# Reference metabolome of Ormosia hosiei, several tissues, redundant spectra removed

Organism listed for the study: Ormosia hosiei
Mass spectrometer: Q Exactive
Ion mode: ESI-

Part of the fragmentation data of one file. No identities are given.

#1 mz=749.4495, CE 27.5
749.449 [100]; 71.013 [22]; 85.028 [15]; 75.008 [13]; 99.008 [11]; 59.013 [10]; 89.023 [7]; 113.024 [6]; 83.013 [3]; 73.028 [3]; 57.033 [3]; 95.013 [3]; 439.359 [3]; 101.023 [2]; 68.997 [2]; 55.018 [1]; 72.992 [1]; 157.014 [1]

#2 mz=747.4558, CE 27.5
255.233 [100]; 747.456 [100]; 715.429 [94]; 209.118 [40]; 85.028 [26]; 113.024 [24]; 75.008 [24]; 71.013 [20]; 716.433 [19]; 59.013 [13]; 99.008 [13]; 256.237 [9]; 87.008 [7]; 95.013 [7]; 72.992 [7]; 210.123 [4]; 163.112 [4]; 175.024 [4]

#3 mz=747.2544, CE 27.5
59.013 [100]; 614.203 [73]; 747.254 [67]; 615.204 [17]; 526.152 [13]; 512.135 [10]; 646.193 [10]; 473.182 [5]; 687.233 [5]; 601.196 [5]; 527.158 [4]

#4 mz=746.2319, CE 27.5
151.003 [100]; 579.173 [79]; 166.050 [53]; 271.062 [47]; 746.231 [39]; 119.049 [38]; 107.013 [28]; 145.029 [23]; 125.024 [21]; 65.002 [18]; 580.176 [10]; 83.013 [9]; 177.019 [7]; 59.013 [7]; 626.177 [7]; 112.039 [6]; 184.061 [5]; 459.116 [5]

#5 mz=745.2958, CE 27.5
153.019 [100]; 315.073 [86]; 108.021 [42]; 523.220 [41]; 152.011 [41]; 109.029 [36]; 685.272 [17]; 59.013 [9]; 71.013 [9]; 545.131 [8]; 425.088 [7]; 316.076 [7]; 89.023 [6]; 524.225 [6]; 125.023 [5]; 101.023 [5]; 61.987 [4]; 85.028 [4]

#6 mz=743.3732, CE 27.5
88.987 [100]; 60.992 [17]; 89.023 [11]; 88.003 [4]

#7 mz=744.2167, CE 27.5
151.003 [100]; 164.035 [75]; 579.173 [59]; 271.062 [55]; 744.215 [49]; 119.049 [38]; 107.013 [23]; 65.002 [18]; 125.024 [17]; 145.029 [14]; 59.013 [13]; 93.034 [13]; 61.987 [11]; 83.013 [11]; 71.013 [10]; 580.178 [10]; 138.055 [9]; 177.019 [9]

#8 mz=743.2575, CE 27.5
699.268 [100]; 700.271 [21]; 59.013 [20]; 699.393 [9]; 365.104 [9]; 323.056 [7]; 311.057 [7]; 655.406 [7]; 71.013 [6]; 425.162 [5]; 61.987 [5]; 657.257 [4]; 379.120 [3]; 587.216 [3]; 101.023 [3]

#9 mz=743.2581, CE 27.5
495.203 [100]; 480.180 [29]; 496.207 [14]; 59.013 [12]; 381.135 [6]; 479.172 [6]; 699.267 [4]; 481.183 [4]; 409.130 [4]; 61.987 [4]; 71.013 [4]; 410.138 [4]; 96.959 [3]; 148.016 [3]

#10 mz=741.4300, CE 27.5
397.136 [100]; 283.265 [66]; 415.147 [29]; 59.013 [27]; 71.013 [25]; 89.023 [19]; 101.024 [17]; 113.024 [11]; 235.082 [9]; 125.024 [9]; 398.140 [8]; 119.034 [7]; 284.268 [6]; 85.028 [6]; 87.008 [5]; 277.216 [5]; 505.260 [5]; 73.028 [5]

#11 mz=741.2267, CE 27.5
151.003 [100]; 271.062 [79]; 741.226 [67]; 119.049 [44]; 107.013 [28]; 65.002 [18]; 83.013 [9]; 125.024 [9]; 177.019 [7]; 272.065 [6]; 621.170 [6]; 93.034 [6]; 145.029 [5]; 165.019 [5]; 227.071 [4]; 63.023 [4]; 187.040 [3]; 152.006 [3]

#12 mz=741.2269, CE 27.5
151.003 [100]; 741.226 [86]; 271.062 [54]; 119.049 [35]; 107.013 [27]; 65.002 [15]; 125.024 [9]; 621.169 [8]; 177.019 [8]; 83.013 [8]; 93.034 [6]; 165.019 [5]; 169.013 [5]; 145.029 [5]; 272.065 [4]

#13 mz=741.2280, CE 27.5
151.003 [100]; 741.225 [93]; 271.062 [58]; 119.049 [47]; 125.024 [30]; 107.013 [29]; 65.002 [19]; 83.013 [12]; 177.019 [9]; 621.167 [8]; 93.034 [7]; 145.029 [7]; 165.019 [6]; 169.014 [6]; 71.013 [5]; 272.065 [5]; 59.013 [5]; 227.071 [4]

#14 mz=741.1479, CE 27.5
121.029 [100]; 165.019 [71]; 357.062 [11]; 741.146 [6]; 61.987 [5]; 59.013 [4]; 122.032 [3]

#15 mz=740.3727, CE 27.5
61.987 [100]

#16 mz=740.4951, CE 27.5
61.987 [100]

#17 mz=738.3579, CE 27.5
61.987 [100]; 209.118 [6]

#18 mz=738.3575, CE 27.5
61.987 [100]

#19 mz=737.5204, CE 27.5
677.498 [100]; 678.501 [23]; 59.013 [22]; 83.049 [20]; 225.161 [16]; 451.330 [9]; 81.033 [7]

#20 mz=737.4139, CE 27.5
693.424 [100]; 59.013 [34]; 96.959 [21]; 694.427 [20]; 166.050 [19]; 71.013 [16]; 265.181 [13]; 267.197 [11]; 101.023 [11]; 113.024 [8]; 61.987 [6]; 85.028 [6]; 73.028 [6]; 89.023 [5]; 409.129 [4]

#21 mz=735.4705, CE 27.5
59.013 [100]; 309.208 [45]; 291.197 [9]; 91.039 [6]; 310.211 [5]

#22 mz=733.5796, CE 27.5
455.354 [100]; 456.357 [14]; 277.217 [4]

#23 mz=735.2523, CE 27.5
735.252 [100]; 395.114 [29]; 367.120 [22]; 409.130 [21]; 410.137 [17]; 396.121 [9]; 411.145 [9]; 349.109 [9]; 381.135 [7]; 391.120 [5]; 61.987 [5]; 379.119 [4]; 337.109 [4]; 125.024 [4]; 59.013 [3]; 380.127 [2]; 368.123 [2]; 363.124 [2]

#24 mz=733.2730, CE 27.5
263.129 [100]; 219.139 [53]; 443.157 [46]; 151.076 [39]; 204.115 [28]; 59.013 [22]; 139.076 [18]; 152.084 [17]; 201.128 [17]; 733.269 [14]; 71.013 [13]; 138.068 [9]; 61.987 [8]; 153.092 [8]; 264.133 [8]; 101.023 [7]; 203.108 [7]; 97.028 [7]

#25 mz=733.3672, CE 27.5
397.136 [100]; 275.202 [55]; 59.013 [42]; 415.147 [38]; 71.013 [38]; 89.023 [31]; 101.023 [26]; 113.024 [14]; 125.024 [12]; 235.083 [12]; 61.987 [11]; 211.134 [10]; 119.034 [8]; 398.139 [7]; 87.008 [7]; 85.028 [6]; 161.045 [6]; 179.056 [5]

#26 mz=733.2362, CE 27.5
733.235 [100]; 427.140 [78]; 412.117 [49]; 631.204 [44]; 57.033 [40]; 589.194 [32]; 355.083 [29]; 165.055 [22]; 59.013 [18]; 313.072 [17]; 341.067 [15]; 61.987 [14]; 356.090 [11]; 428.144 [10]; 71.013 [9]; 125.024 [9]; 340.059 [9]; 235.098 [9]

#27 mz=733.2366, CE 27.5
733.235 [100]; 427.140 [75]; 412.117 [44]; 631.204 [43]; 589.193 [32]; 57.033 [28]; 355.083 [25]; 165.055 [20]; 313.073 [17]; 341.067 [14]; 61.987 [13]; 59.013 [12]; 101.023 [10]; 356.090 [10]; 71.013 [10]; 411.108 [9]; 428.143 [9]; 125.024 [8]

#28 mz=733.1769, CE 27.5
78.958 [100]; 733.176 [97]; 152.995 [68]; 151.003 [35]; 271.062 [30]; 119.049 [18]; 171.006 [12]; 96.969 [9]; 207.006 [8]; 461.107 [8]; 107.013 [7]; 125.024 [5]; 71.013 [5]; 83.013 [5]; 65.002 [5]; 96.959 [5]; 59.013 [4]; 93.034 [4]

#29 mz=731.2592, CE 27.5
59.013 [100]; 731.259 [80]; 671.237 [15]; 598.207 [8]; 630.198 [8]; 553.176 [7]; 539.157 [5]; 496.140 [4]; 672.240 [4]

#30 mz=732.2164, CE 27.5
732.213 [100]; 337.072 [57]; 367.083 [25]; 309.077 [23]; 349.072 [22]; 307.061 [9]; 379.083 [9]; 117.034 [8]; 457.115 [8]; 432.110 [7]; 321.077 [7]; 338.075 [5]; 406.130 [5]; 125.024 [5]; 552.153 [5]; 253.063 [5]; 59.013 [5]; 271.062 [5]

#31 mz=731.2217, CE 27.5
731.218 [100]; 423.109 [81]; 59.013 [16]; 408.085 [15]; 151.003 [14]; 393.062 [12]; 61.987 [10]; 71.013 [10]; 424.113 [9]; 229.051 [9]; 109.029 [7]; 119.049 [7]; 65.002 [6]; 139.003 [6]; 271.062 [6]; 83.013 [6]; 96.959 [5]; 101.023 [5]

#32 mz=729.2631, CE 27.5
183.102 [100]; 57.033 [37]; 139.112 [20]; 401.109 [16]; 125.024 [15]; 419.120 [13]; 101.023 [11]; 69.033 [10]; 729.265 [10]; 271.062 [9]; 585.221 [7]; 59.013 [6]; 71.013 [6]; 184.106 [5]; 113.024 [5]; 151.003 [5]; 461.131 [5]; 85.028 [4]

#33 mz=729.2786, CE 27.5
151.040 [100]; 136.016 [66]; 357.135 [57]; 567.225 [56]; 545.131 [34]; 367.104 [32]; 425.088 [28]; 205.051 [23]; 190.027 [19]; 327.124 [18]; 361.167 [16]; 729.273 [14]; 153.019 [11]; 121.029 [11]; 315.073 [11]; 109.029 [10]; 335.057 [9]; 165.055 [9]

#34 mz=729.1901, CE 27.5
729.190 [100]; 152.011 [86]; 108.021 [80]; 109.029 [44]; 315.073 [43]; 153.019 [41]; 357.084 [22]; 125.024 [21]; 459.116 [10]; 603.158 [10]; 83.013 [9]; 59.013 [9]; 71.013 [8]; 399.094 [6]; 85.028 [6]; 149.024 [6]; 101.024 [5]; 97.028 [5]

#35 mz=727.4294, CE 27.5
171.102 [100]; 277.218 [50]; 59.013 [16]; 253.093 [5]; 278.221 [5]; 172.106 [4]

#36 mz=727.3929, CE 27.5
165.055 [100]; 137.060 [84]; 479.340 [81]; 683.402 [73]; 59.013 [25]; 684.406 [11]; 480.343 [11]; 149.060 [9]; 61.987 [9]; 71.013 [7]; 164.047 [5]; 461.329 [5]; 395.117 [5]; 101.023 [4]; 166.059 [4]; 464.315 [4]; 223.061 [4]; 409.129 [4]

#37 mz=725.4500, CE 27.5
59.013 [100]; 277.218 [28]; 278.222 [4]; 291.234 [4]

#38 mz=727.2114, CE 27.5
313.094 [100]; 355.104 [68]; 151.039 [49]; 93.034 [35]; 397.115 [26]; 125.024 [23]; 149.024 [18]; 59.013 [10]; 83.013 [10]; 295.083 [10]; 71.013 [9]; 135.044 [9]; 314.097 [8]; 727.207 [8]; 123.044 [7]; 75.008 [5]; 107.050 [5]; 151.004 [5]

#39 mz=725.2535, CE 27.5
83.013 [100]; 88.987 [69]; 59.013 [38]; 101.024 [32]; 71.013 [31]; 245.068 [31]; 335.135 [29]; 251.114 [21]; 125.024 [19]; 371.099 [16]; 161.046 [15]; 113.024 [14]; 85.029 [13]; 89.023 [12]; 57.033 [10]; 60.992 [9]; 151.003 [8]; 73.028 [7]

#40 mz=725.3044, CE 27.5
223.061 [100]; 149.024 [52]; 164.047 [49]; 327.218 [20]; 205.050 [10]; 190.027 [8]; 59.013 [7]; 121.029 [7]; 71.013 [7]; 725.301 [6]; 415.146 [6]; 224.065 [6]; 179.071 [5]; 89.023 [5]; 85.028 [4]; 171.102 [4]; 101.023 [4]; 147.044 [4]

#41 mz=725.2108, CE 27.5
725.210 [100]; 371.078 [19]; 343.083 [18]; 385.094 [17]; 175.040 [15]; 160.016 [14]; 325.072 [12]; 386.101 [9]; 372.085 [8]; 195.066 [8]; 177.055 [7]; 134.036 [6]; 193.050 [6]; 59.013 [6]; 61.987 [6]; 367.081 [5]; 387.109 [5]; 357.099 [5]

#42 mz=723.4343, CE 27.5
209.118 [100]; 277.218 [71]; 227.129 [11]; 253.093 [8]; 278.221 [8]; 210.121 [6]; 83.049 [4]; 59.013 [4]; 71.013 [4]; 163.112 [3]

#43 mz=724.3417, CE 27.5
61.987 [100]; 520.207 [3]

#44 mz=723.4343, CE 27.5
209.118 [100]; 277.218 [50]; 227.129 [11]; 253.093 [7]; 210.122 [6]; 278.221 [5]; 83.049 [5]; 59.013 [4]; 163.112 [3]

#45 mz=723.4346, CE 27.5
209.118 [100]; 277.218 [50]; 227.129 [10]; 253.093 [7]; 210.122 [6]; 278.221 [5]; 83.049 [4]; 163.112 [3]

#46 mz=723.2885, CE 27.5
339.161 [100]; 135.044 [48]; 501.215 [29]; 109.029 [19]; 340.164 [11]; 61.987 [10]; 59.013 [9]; 121.029 [9]; 147.044 [7]; 217.124 [6]; 502.217 [6]; 71.013 [4]; 91.054 [3]

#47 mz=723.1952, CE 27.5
575.142 [100]; 455.099 [96]; 335.057 [90]; 117.034 [20]; 576.145 [15]; 307.062 [13]; 173.024 [12]; 456.103 [11]; 223.061 [9]; 305.047 [8]; 306.053 [8]; 336.060 [8]; 61.987 [8]; 215.035 [7]; 189.019 [7]; 149.024 [6]; 71.013 [5]; 59.013 [5]

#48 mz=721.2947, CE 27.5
265.093 [100]; 103.039 [31]; 59.013 [30]; 721.295 [28]; 333.083 [22]; 71.013 [20]; 89.023 [20]; 85.028 [19]; 101.024 [14]; 113.024 [10]; 119.034 [8]; 266.096 [4]; 57.033 [3]

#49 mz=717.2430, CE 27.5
59.013 [100]; 717.244 [77]; 599.216 [27]; 496.140 [14]; 657.226 [13]; 571.182 [10]; 567.188 [9]; 497.145 [8]; 511.164 [7]; 600.217 [5]; 544.165 [5]; 78.958 [5]; 498.156 [5]; 61.987 [4]; 481.117 [4]; 602.170 [3]; 658.226 [3]

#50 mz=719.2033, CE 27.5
377.086 [100]; 341.109 [21]; 89.023 [7]; 378.090 [7]; 59.013 [6]; 215.033 [4]; 71.013 [3]

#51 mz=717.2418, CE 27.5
573.199 [100]; 615.210 [71]; 411.146 [43]; 396.122 [30]; 57.033 [23]; 395.114 [22]; 410.137 [21]; 367.120 [18]; 409.130 [17]; 574.202 [16]; 59.013 [12]; 616.213 [11]; 99.044 [10]; 125.024 [10]; 61.987 [9]; 349.108 [8]; 116.928 [6]; 555.187 [6]

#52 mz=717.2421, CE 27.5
573.199 [100]; 615.209 [70]; 411.146 [54]; 396.122 [38]; 57.033 [27]; 395.114 [23]; 367.120 [20]; 410.137 [20]; 409.130 [18]; 574.202 [17]; 59.013 [14]; 99.044 [13]; 616.212 [12]; 61.987 [12]; 125.024 [8]; 555.188 [8]; 381.137 [6]; 412.150 [6]

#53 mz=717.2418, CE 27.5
411.146 [100]; 615.209 [72]; 396.122 [64]; 573.199 [55]; 57.033 [42]; 717.241 [24]; 395.114 [17]; 367.120 [16]; 410.137 [13]; 409.130 [12]; 616.213 [12]; 412.149 [11]; 574.202 [9]; 99.044 [9]; 397.126 [8]; 349.108 [7]; 148.016 [6]; 101.023 [6]

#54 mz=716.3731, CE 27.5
61.987 [100]

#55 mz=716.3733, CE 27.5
61.987 [100]

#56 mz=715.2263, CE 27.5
409.130 [100]; 57.033 [47]; 99.044 [34]; 394.107 [24]; 125.024 [23]; 59.013 [16]; 101.023 [15]; 410.134 [10]; 61.987 [8]; 71.013 [7]; 378.112 [5]; 611.344 [4]; 671.397 [4]; 366.112 [4]; 571.183 [4]; 629.356 [4]; 85.028 [3]

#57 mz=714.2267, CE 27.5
61.987 [100]; 193.087 [25]; 178.063 [10]; 163.039 [9]; 59.013 [4]; 403.177 [3]

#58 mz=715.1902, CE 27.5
293.046 [100]; 577.157 [79]; 413.089 [31]; 93.034 [17]; 137.024 [14]; 578.161 [13]; 311.057 [11]; 175.003 [9]; 59.013 [8]; 294.050 [8]; 117.034 [7]; 173.024 [5]; 71.013 [5]; 283.062 [5]; 414.091 [4]

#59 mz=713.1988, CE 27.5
137.024 [100]; 93.034 [51]; 575.142 [14]; 455.099 [11]; 335.057 [11]; 293.046 [5]; 413.089 [5]; 138.027 [3]

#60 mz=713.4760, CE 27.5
713.475 [100]; 677.495 [3]; 59.012 [1]; 137.023 [1]; 71.013 [1]; 83.049 [1]; 152.011 [1]

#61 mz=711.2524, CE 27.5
152.011 [100]; 711.252 [98]; 108.021 [49]; 447.116 [18]; 429.104 [18]; 109.029 [11]; 59.013 [10]; 61.987 [10]; 71.013 [10]; 89.023 [9]; 163.039 [6]; 101.023 [5]; 153.018 [5]; 85.029 [5]; 171.118 [4]; 179.055 [4]; 113.023 [4]; 237.149 [4]

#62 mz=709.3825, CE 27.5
149.060 [100]; 461.328 [96]; 59.013 [28]; 503.339 [21]; 462.332 [13]; 136.052 [8]; 121.065 [7]; 446.304 [5]; 605.370 [5]; 504.343 [4]; 150.063 [4]

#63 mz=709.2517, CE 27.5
223.061 [100]; 205.050 [84]; 367.104 [73]; 190.027 [71]; 341.140 [49]; 709.250 [43]; 149.024 [38]; 164.047 [34]; 175.003 [29]; 135.044 [29]; 121.029 [26]; 59.013 [18]; 61.987 [16]; 219.103 [15]; 109.029 [14]; 208.038 [12]; 71.013 [12]; 147.045 [10]

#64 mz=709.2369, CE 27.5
209.082 [100]; 194.058 [59]; 179.035 [52]; 709.231 [50]; 83.013 [45]; 269.046 [43]; 161.024 [31]; 127.003 [25]; 176.047 [22]; 101.023 [22]; 195.066 [19]; 99.008 [10]; 515.121 [9]; 191.071 [9]; 499.146 [7]; 71.013 [6]; 145.029 [6]; 180.042 [6]

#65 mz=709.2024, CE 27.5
145.029 [100]; 117.034 [26]; 163.040 [18]; 565.157 [18]; 119.049 [17]; 125.024 [14]; 545.131 [13]; 607.169 [12]; 57.033 [11]; 425.089 [8]; 101.023 [7]; 419.121 [7]; 563.161 [6]; 71.013 [5]; 59.013 [5]; 647.199 [5]; 335.057 [5]; 99.008 [4]

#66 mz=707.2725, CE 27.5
503.209 [100]; 504.212 [13]; 419.150 [3]; 404.128 [3]

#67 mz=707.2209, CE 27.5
152.011 [100]; 707.220 [90]; 108.021 [58]; 447.115 [24]; 109.029 [12]; 429.104 [9]; 277.109 [7]; 71.013 [7]; 59.013 [6]; 218.095 [6]; 153.017 [5]; 85.028 [5]; 163.039 [5]; 159.044 [5]; 125.024 [4]; 151.003 [4]; 101.024 [4]; 61.987 [4]

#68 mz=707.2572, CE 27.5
323.129 [100]; 485.183 [53]; 135.044 [26]; 201.092 [20]; 324.133 [10]; 109.029 [8]; 486.186 [8]; 121.029 [7]; 187.076 [7]; 61.987 [6]; 59.013 [4]; 175.076 [4]; 189.092 [4]; 213.092 [3]

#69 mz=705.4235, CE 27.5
277.218 [100]; 59.013 [47]; 153.092 [24]; 205.123 [13]; 278.222 [8]; 71.013 [7]; 223.134 [6]; 151.076 [6]; 138.068 [5]; 152.084 [4]; 291.234 [3]

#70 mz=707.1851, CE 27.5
96.959 [100]; 151.003 [42]; 707.184 [33]; 271.062 [26]; 119.049 [17]; 83.013 [15]; 107.013 [11]; 101.023 [10]; 127.003 [8]; 125.024 [7]; 65.002 [7]; 78.958 [5]; 579.174 [4]; 663.197 [4]; 59.013 [4]; 71.013 [4]; 177.019 [3]

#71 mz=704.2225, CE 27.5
61.987 [100]; 59.013 [12]; 558.193 [6]; 644.231 [4]

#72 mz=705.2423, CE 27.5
337.109 [100]; 705.240 [24]; 338.112 [10]; 314.044 [6]; 61.987 [5]; 59.013 [4]; 282.054 [4]; 281.046 [3]; 293.046 [3]

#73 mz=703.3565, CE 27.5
455.172 [100]; 209.118 [51]; 61.987 [36]; 207.103 [31]; 440.149 [26]; 59.013 [21]; 456.175 [15]; 225.113 [15]; 109.065 [13]; 671.332 [12]; 163.112 [10]; 635.309 [8]; 653.322 [8]; 101.024 [7]; 71.013 [7]; 227.128 [7]; 253.093 [6]; 89.023 [6]

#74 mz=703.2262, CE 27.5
397.130 [100]; 455.172 [33]; 379.119 [12]; 559.183 [12]; 398.133 [9]; 601.194 [9]; 440.149 [8]; 61.987 [8]; 57.033 [6]; 59.013 [6]; 323.057 [5]; 456.175 [4]; 253.051 [4]; 396.122 [3]
